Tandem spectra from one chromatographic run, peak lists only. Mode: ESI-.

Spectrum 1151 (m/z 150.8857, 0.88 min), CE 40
minor | 94.924,109.023,126.030,133.015
intermediate | 92.927
dominant | 108.019

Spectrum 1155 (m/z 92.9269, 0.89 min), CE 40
minor | 90.022
dominant | 92.927

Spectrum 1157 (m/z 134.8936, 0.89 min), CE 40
minor | 65.013,66.009,92.045,93.028,133.015
intermediate | 134.894
dominant | 92.024

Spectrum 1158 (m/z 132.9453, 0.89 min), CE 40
minor | 65.013,66.009,92.045,96.969,115.003
dominant | 92.024

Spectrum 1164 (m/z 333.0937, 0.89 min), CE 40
intermediate | 96.969,135.031,152.996,243.065
dominant | 78.958,89.023,92.927,94.924

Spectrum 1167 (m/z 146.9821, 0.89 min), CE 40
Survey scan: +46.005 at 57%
minor | 103.058
intermediate | 120.954,144.954
dominant | 89.023

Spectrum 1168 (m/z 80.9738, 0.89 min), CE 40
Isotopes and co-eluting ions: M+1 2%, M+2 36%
dominant | 80.916,80.962

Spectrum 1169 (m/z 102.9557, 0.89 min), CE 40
dominant | 72.008,74.024

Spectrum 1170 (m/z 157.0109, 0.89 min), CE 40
minor | 98.973
intermediate | 125.872,128.899,129.003,130.982,138.914,157.012
dominant | 78.958,89.023,96.969

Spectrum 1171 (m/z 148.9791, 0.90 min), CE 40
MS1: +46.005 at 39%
minor | 89.023,92.927,120.954,126.030,133.015
dominant | 108.019

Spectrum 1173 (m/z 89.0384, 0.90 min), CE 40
dominant | 71.013,87.008

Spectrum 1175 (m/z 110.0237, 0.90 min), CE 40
intermediate | 76.747
dominant | 78.958,82.029,110.024

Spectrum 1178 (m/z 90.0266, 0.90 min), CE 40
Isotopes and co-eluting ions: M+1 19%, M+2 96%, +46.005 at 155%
intermediate | 65.013
dominant | 90.027

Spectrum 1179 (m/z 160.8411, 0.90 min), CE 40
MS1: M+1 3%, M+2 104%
minor | 78.958,98.023,116.927
intermediate | 74.023,89.024,104.034
dominant | 160.841

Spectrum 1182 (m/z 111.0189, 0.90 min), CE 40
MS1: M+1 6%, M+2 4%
intermediate | 79.975,81.975
dominant | 111.019

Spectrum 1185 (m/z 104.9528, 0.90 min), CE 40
dominant | 65.786,69.789

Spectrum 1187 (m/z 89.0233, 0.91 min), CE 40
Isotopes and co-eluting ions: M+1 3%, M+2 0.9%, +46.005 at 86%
minor | 71.013,87.008
dominant | 89.023

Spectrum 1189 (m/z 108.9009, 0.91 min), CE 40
dominant | 62.010,82.029,82.067,108.901

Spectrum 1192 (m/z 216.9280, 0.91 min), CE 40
minor | 89.023,92.927,187.108
intermediate | 148.949,151.023,187.072,198.918
dominant | 78.958,96.970,168.043

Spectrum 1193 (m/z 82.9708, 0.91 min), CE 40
dominant | 80.132

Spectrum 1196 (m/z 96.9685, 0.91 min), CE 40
intermediate | 96.969
dominant | 78.958

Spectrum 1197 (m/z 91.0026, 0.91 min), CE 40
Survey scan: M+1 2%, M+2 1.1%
dominant | 65.013,65.289,75.388,83.498

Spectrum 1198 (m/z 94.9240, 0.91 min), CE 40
minor | 94.924
dominant | 78.958

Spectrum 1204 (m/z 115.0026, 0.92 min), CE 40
minor | 52.931,71.013,97.929
intermediate | 99.007
dominant | 73.028,99.925

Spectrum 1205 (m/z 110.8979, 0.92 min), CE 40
dominant | 78.957,110.897

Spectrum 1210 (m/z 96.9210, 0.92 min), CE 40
minor | 79.956
dominant | 78.958

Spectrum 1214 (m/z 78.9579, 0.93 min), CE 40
minor | 78.918
dominant | 78.958

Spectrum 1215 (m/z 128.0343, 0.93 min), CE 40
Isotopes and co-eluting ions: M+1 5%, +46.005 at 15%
minor | 89.916
dominant | 88.039,128.034

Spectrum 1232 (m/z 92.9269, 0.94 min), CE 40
minor | 92.023
dominant | 92.927

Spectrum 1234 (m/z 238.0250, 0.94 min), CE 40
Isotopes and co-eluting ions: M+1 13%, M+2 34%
intermediate | 72.008,78.958,119.049,128.033,181.070,202.048
dominant | 110.023,163.040,180.066,238.025

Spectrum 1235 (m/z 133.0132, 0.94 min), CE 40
minor | 65.013,66.009,71.013,78.958,92.004,107.036,115.003,133.014
intermediate | 96.968
dominant | 92.024

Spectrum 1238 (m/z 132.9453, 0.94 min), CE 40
minor | 65.013,66.009,71.012,78.958,107.035,115.003,115.922
intermediate | 96.968
dominant | 92.024

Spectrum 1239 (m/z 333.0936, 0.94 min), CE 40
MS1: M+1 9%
intermediate | 88.038,92.927,94.923,96.968,110.022,154.929,243.062,258.960
dominant | 78.958,89.023

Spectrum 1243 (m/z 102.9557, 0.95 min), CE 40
intermediate | 66.283
dominant | 57.033,72.008,74.024

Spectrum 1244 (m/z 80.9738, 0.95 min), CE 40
dominant | 80.916,80.962

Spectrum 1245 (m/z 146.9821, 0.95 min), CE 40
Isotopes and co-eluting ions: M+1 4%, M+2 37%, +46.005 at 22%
intermediate | 51.742,66.621,74.866,89.331,120.953,136.272,141.917
dominant | 89.023

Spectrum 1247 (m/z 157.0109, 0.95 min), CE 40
minor | 98.972,102.988,125.873,129.004
intermediate | 128.901,130.983,138.913
dominant | 78.958,89.023,96.969

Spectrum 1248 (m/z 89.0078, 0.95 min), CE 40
dominant | 71.013,87.007

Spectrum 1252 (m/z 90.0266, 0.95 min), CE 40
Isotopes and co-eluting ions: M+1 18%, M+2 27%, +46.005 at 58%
intermediate | 57.246,58.094
dominant | 90.027

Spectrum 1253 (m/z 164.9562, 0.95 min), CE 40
minor | 89.023,107.930,120.953,147.044
intermediate | 92.927,136.932
dominant | 78.958,96.969

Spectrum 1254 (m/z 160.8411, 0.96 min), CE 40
minor | 73.056,74.023
intermediate | 89.023,92.927,104.034,116.928
dominant | 160.841

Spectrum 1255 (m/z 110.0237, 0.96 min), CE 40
intermediate | 60.544,60.568,78.958
dominant | 82.029,110.023

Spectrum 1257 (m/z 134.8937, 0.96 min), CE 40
minor | 78.958,93.028,133.015
intermediate | 65.013,134.894
dominant | 92.024

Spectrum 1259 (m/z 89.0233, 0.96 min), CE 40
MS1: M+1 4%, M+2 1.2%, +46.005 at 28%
minor | 71.013,87.008
dominant | 89.023

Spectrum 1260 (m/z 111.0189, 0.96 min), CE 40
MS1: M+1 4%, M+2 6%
intermediate | 61.779,78.958
dominant | 111.019

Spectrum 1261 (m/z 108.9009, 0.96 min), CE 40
dominant | 58.667,82.028,89.519,108.901

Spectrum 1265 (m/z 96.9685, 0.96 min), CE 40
intermediate | 96.969
dominant | 78.958

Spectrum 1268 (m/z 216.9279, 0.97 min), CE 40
minor | 88.040,92.926,148.949
intermediate | 127.869,151.025,168.042,187.109,198.918
dominant | 78.958,96.969

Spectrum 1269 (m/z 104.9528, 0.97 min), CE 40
dominant | 54.344,84.579

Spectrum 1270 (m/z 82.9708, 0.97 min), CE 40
dominant | 53.141,53.405,60.716,65.588,66.608,69.238,69.357,70.476,71.317,75.101

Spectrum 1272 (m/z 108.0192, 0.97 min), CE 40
intermediate | 64.793
dominant | 82.029,108.020

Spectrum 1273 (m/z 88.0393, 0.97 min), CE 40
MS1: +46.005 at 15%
intermediate | 59.580
dominant | 71.013,88.040

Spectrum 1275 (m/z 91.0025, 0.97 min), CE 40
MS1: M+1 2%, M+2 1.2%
dominant | 78.756

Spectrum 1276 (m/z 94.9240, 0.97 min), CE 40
minor | 94.924
dominant | 78.958

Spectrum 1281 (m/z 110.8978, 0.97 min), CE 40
dominant | 78.957,82.451,110.898

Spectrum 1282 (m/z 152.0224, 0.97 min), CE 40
minor | 68.013,93.044,124.040
intermediate | 78.958,92.927,110.023
dominant | 94.924,108.019,109.023

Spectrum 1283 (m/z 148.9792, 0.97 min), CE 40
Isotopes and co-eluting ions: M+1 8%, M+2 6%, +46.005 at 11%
minor | 126.030,133.015
dominant | 108.019

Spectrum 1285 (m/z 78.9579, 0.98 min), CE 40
minor | 78.918,78.978
dominant | 78.958

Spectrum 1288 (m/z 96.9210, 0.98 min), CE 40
dominant | 78.958

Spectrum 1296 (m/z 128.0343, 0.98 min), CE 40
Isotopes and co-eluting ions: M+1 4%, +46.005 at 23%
dominant | 88.039,128.034

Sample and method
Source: Homo sapiens
MS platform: Thermo Q Exactive HF-X Orbitrap
Run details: genotype: non-targeting control shRNA; method: negative ion mode; material: gastric cancer cells; strain: SNU-668 Erastin-resistant; chromatography: Reversed phase; ACQUITY UPLC HSS T3 (100 x 2.1 mm, 1.8 µm); sample source: NC6
Study: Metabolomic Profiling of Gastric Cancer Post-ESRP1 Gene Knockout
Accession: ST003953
